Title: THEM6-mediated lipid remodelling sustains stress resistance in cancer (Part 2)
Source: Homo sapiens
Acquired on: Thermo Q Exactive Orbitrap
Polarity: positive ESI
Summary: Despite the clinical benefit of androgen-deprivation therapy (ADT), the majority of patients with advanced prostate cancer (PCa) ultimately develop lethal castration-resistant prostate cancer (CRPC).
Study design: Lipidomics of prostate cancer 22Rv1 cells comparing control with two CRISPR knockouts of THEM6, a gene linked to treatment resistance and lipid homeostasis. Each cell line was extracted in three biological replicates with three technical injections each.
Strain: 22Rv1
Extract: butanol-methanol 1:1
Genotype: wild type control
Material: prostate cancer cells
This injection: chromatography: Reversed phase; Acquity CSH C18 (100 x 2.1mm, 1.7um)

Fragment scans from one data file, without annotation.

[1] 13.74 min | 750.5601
m/z 88.112 | 1000.

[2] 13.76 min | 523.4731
m/z 71.086 | 109; 97.102 | 81; 109.102 | 75; 207.124 | 77; 270.090 | 76; 350.036 | 85; 454.820 | 86; 523.473 | 1000.

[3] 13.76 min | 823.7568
m/z 74.916 | 197; 139.105 | 218; 263.241 | 226; 550.488 | 268; 551.494 | 1000; 552.499 | 416; 577.506 | 427; 616.520 | 282; 702.455 | 245; 806.060 | 262.

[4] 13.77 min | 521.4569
m/z 71.086 | 122; 81.070 | 116; 95.086 | 198; 109.101 | 221; 113.023 | 116; 243.216 | 133; 271.323 | 130; 346.336 | 149; 397.950 | 125; 437.111 | 132; 521.459 | 1000.

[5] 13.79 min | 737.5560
m/z 57.966 | 40; 59.049 | 39; 88.102 | 39; 182.919 | 53; 190.963 | 48; 222.032 | 46; 239.802 | 45; 247.044 | 45; 475.025 | 50; 534.280 | 58; 737.556 | 1000.

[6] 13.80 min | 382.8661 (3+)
m/z 142.948 | 100; 164.930 | 658; 244.897 | 64; 262.907 | 198; 266.878 | 454; 284.889 | 1000; 346.845 | 36; 364.854 | 52.

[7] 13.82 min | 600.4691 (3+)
m/z 133.086 | 213; 164.930 | 31; 177.112 | 129; 284.889 | 53; 368.831 | 35; 386.838 | 307; 404.848 | 1000; 411.209 | 34; 415.254 | 466; 600.468 | 54; 779.818 | 33; 1350.807 | 34.

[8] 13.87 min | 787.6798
m/z 93.077 | 45; 173.053 | 55; 173.216 | 44; 184.074 | 51; 198.953 | 45; 531.437 | 72; 787.680 | 1000.

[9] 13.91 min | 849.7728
m/z 59.061 | 1000; 99.035 | 600; 157.181 | 620; 433.373 | 688; 510.994 | 870.

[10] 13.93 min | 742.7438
m/z 55.013 | 83; 59.049 | 116; 205.223 | 94; 426.829 | 115; 510.766 | 431; 528.779 | 1000; 546.787 | 627; 567.663 | 108; 686.552 | 117.

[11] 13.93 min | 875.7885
m/z 96.103 | 772; 413.008 | 1000; 474.556 | 977; 519.190 | 826.

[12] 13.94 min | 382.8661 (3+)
m/z 142.948 | 81; 164.930 | 683; 244.896 | 52; 262.907 | 186; 266.878 | 428; 284.889 | 1000; 346.845 | 45; 364.858 | 53; 382.865 | 31.

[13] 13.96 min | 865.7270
m/z 83.994 | 70; 88.112 | 69; 115.006 | 63; 133.952 | 68; 458.914 | 80; 550.039 | 69; 611.501 | 119; 865.725 | 1000.

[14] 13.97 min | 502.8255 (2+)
m/z 88.112 | 207; 91.375 | 47; 164.930 | 233; 266.878 | 189; 284.889 | 555; 306.872 | 110; 368.826 | 269; 386.837 | 1000; 404.848 | 740.

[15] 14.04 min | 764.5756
m/z 53.993 | 39; 102.128 | 1000; 176.106 | 53; 375.232 | 50; 616.164 | 48; 730.007 | 54.

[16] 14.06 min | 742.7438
m/z 76.954 | 49; 164.207 | 62; 168.840 | 61; 174.047 | 54; 325.951 | 59; 332.396 | 65; 384.347 | 72; 390.693 | 62; 395.305 | 66; 455.143 | 65; 492.759 | 84; 510.767 | 402; 528.779 | 1000; 546.788 | 500.

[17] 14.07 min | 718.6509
m/z 97.981 | 840; 98.882 | 903; 209.830 | 847; 386.208 | 949; 433.525 | 1000.

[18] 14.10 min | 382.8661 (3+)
m/z 142.948 | 79; 164.930 | 674; 244.897 | 67; 262.907 | 187; 266.878 | 457; 284.889 | 1000; 346.844 | 38; 364.855 | 58.

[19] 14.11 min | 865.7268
m/z 65.449 | 44; 78.538 | 55; 89.657 | 53; 91.367 | 181; 91.416 | 50; 103.512 | 54; 120.508 | 51; 129.550 | 53; 149.345 | 65; 175.368 | 52; 583.461 | 79; 865.730 | 1000.

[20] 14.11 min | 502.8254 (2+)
m/z 88.112 | 131; 164.930 | 237; 266.879 | 182; 284.889 | 533; 306.871 | 127; 368.827 | 211; 386.837 | 1000; 404.848 | 799.

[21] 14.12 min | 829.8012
m/z 71.086 | 32; 85.101 | 38; 95.086 | 44; 109.102 | 31; 225.221 | 84; 272.295 | 50; 523.472 | 409; 570.548 | 1000.

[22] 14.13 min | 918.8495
m/z 88.112 | 1000; 102.128 | 43.

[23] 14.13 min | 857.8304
m/z 91.367 | 1000; 169.209 | 157; 463.734 | 174; 542.965 | 181.

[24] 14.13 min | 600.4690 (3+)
m/z 133.086 | 225; 177.112 | 107; 221.139 | 34; 284.889 | 98; 386.837 | 274; 404.847 | 1000; 415.253 | 379; 1479.202 | 35.

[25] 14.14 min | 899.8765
m/z 88.112 | 1000.

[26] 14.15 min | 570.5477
m/z 57.070 | 42; 67.054 | 39; 71.086 | 76; 77.946 | 39; 81.070 | 50; 85.101 | 72; 89.060 | 71; 95.086 | 91; 109.102 | 61; 111.079 | 37; 111.117 | 37; 123.117 | 40; 135.117 | 41; 146.965 | 37; 158.191 | 39; 225.221 | 94; 272.296 | 46; 570.548 | 1000.

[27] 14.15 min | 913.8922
m/z 85.101 | 58; 102.128 | 1000; 214.153 | 34; 585.011 | 35.

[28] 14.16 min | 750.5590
m/z 88.112 | 1000; 732.756 | 77.

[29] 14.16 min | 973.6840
m/z 124.939 | 40; 142.948 | 1000; 147.169 | 31; 201.171 | 35; 335.903 | 33; 360.976 | 35; 406.098 | 32; 461.046 | 37; 753.781 | 35; 853.722 | 273.

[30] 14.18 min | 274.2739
m/z 85.015 | 7; 274.274 | 1000.

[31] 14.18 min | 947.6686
m/z 88.112 | 267; 95.912 | 30; 132.034 | 36; 142.948 | 1000; 366.383 | 33; 496.606 | 38; 603.115 | 42; 617.210 | 33; 721.712 | 34; 827.716 | 314.

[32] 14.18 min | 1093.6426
m/z 128.980 | 82; 164.930 | 940; 179.092 | 68; 244.896 | 356; 262.907 | 1000; 325.815 | 67; 551.744 | 75; 853.719 | 397.

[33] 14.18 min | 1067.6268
m/z 142.948 | 137; 152.962 | 95; 164.930 | 1000; 244.896 | 236; 262.906 | 982; 371.685 | 113; 399.180 | 114; 479.144 | 100; 658.271 | 106; 739.485 | 116; 813.873 | 126; 840.386 | 150.

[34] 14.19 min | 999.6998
m/z 70.143 | 52; 87.955 | 50; 142.948 | 1000; 198.718 | 48; 879.735 | 264.

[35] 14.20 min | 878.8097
m/z 74.097 | 1000; 199.898 | 77; 575.502 | 135; 577.516 | 129; 597.484 | 424; 625.513 | 153; 730.699 | 81.

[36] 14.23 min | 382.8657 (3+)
m/z 142.948 | 97; 164.930 | 697; 244.896 | 67; 262.907 | 194; 266.878 | 435; 284.889 | 1000; 346.845 | 34; 364.854 | 52.

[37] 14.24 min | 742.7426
m/z 52.933 | 83; 59.049 | 147; 73.983 | 77; 115.863 | 85; 408.823 | 107; 417.368 | 94; 426.827 | 92; 448.812 | 119; 468.668 | 90; 510.766 | 453; 528.776 | 1000; 546.787 | 943.

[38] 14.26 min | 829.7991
m/z 215.257 | 76; 231.159 | 85; 257.868 | 72; 329.347 | 74; 375.895 | 74; 387.292 | 85; 413.144 | 83; 523.471 | 482; 570.548 | 1000; 588.002 | 87.

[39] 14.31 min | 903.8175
m/z 89.975 | 793; 435.797 | 915; 603.734 | 1000; 770.843 | 916.

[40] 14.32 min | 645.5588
m/z 89.060 | 530; 91.925 | 223; 94.953 | 222; 133.085 | 437; 193.840 | 250; 277.214 | 295; 645.556 | 1000.

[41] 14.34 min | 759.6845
m/z 57.920 | 36; 87.959 | 73; 131.138 | 44; 195.986 | 42; 213.886 | 47; 314.311 | 42; 380.260 | 47; 497.664 | 57; 536.144 | 49; 537.316 | 58; 544.614 | 62; 579.246 | 51; 759.684 | 1000.

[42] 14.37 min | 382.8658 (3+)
m/z 142.948 | 91; 164.930 | 660; 244.896 | 53; 262.907 | 214; 266.879 | 464; 284.889 | 1000; 346.845 | 32; 364.856 | 44.

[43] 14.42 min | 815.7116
m/z 93.107 | 115; 538.362 | 135; 773.773 | 140; 815.718 | 1000.

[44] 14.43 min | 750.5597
m/z 88.112 | 1000.

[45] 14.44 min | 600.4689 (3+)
m/z 133.086 | 222; 164.931 | 30; 177.112 | 122; 284.888 | 43; 386.837 | 324; 404.848 | 1000; 415.255 | 406; 600.470 | 87.

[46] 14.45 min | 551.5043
m/z 55.985 | 95; 57.070 | 218; 71.086 | 182; 81.070 | 178; 83.086 | 116; 85.101 | 170; 95.086 | 179; 109.101 | 240; 123.117 | 151; 128.099 | 135; 141.925 | 119; 198.868 | 113; 286.868 | 109; 487.365 | 140; 551.508 | 1000.

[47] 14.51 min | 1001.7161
m/z 124.938 | 31; 142.948 | 1000; 599.489 | 31; 712.207 | 35; 881.759 | 485; 996.102 | 34.

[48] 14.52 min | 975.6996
m/z 88.112 | 337; 89.115 | 30; 124.938 | 40; 142.948 | 1000; 451.382 | 31; 855.744 | 354.

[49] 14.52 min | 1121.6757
m/z 164.930 | 1000; 244.897 | 336; 262.907 | 797; 281.020 | 40; 301.066 | 50; 358.982 | 35; 383.210 | 31; 386.080 | 35; 523.867 | 34; 881.752 | 209.

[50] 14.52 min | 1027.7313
m/z 95.880 | 42; 142.948 | 1000; 445.823 | 61; 685.090 | 45; 897.570 | 46; 907.767 | 440; 919.518 | 49.

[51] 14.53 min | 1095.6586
m/z 112.933 | 46; 164.930 | 1000; 187.879 | 48; 244.895 | 456; 262.907 | 783; 855.733 | 217.
